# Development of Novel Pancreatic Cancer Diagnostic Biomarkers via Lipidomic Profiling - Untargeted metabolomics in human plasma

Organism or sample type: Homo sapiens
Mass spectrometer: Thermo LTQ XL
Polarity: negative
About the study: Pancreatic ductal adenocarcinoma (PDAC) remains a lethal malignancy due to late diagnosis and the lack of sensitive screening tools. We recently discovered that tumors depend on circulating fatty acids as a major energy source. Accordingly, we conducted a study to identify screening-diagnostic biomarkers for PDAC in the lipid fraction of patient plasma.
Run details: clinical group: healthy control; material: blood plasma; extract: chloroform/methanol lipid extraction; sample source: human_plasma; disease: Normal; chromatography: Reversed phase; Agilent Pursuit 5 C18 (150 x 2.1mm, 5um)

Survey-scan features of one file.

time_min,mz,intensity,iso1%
5.72,193.0,3.2e4,-
5.73,243.2,4.0e4,-
5.74,355.3,4.7e4,-
5.78,499.4,5.5e4,-
5.81,313.3,2.4e4,-
5.83,173.1,1.2e5,-
5.83,187.1,7.2e4,-
5.83,145.1,5.9e4,-
5.83,229.2,5.2e4,-
5.83,293.2,4.3e4,-
5.83,271.2,3.3e4,-
5.83,139.0,2.8e4,-
5.83,327.3,2.6e4,-
5.84,201.1,5.3e4,-
5.84,159.1,4.8e4,-
5.84,215.2,4.2e4,-
5.84,257.2,3.6e4,-
5.84,131.1,3.5e4,-
5.95,729.6,5.4e4,-
5.95,249.0,3.4e4,-
5.96,325.3,2.3e4,-
6.02,719.5,1.7e5,41
6.05,643.6,3.2e4,-
6.07,653.6,8.1e4,42
6.13,745.5,2.2e5,45
6.14,239.1,2.1e4,-
6.23,113.0,4.9e5,-
6.23,187.1,5.6e4,-
6.23,181.0,5.6e4,-
6.23,103.0,3.6e4,-
6.23,157.0,3.0e4,-
6.23,293.2,2.4e4,-
6.26,249.0,4.0e4,-
6.27,130.0,2.9e4,-
6.33,580.5,2.9e4,-
6.35,733.5,6.7e4,42
6.36,138.0,3.3e4,-
6.40,774.5,2.7e4,-
6.42,219.0,2.0e4,-
6.44,800.5,3.4e4,-
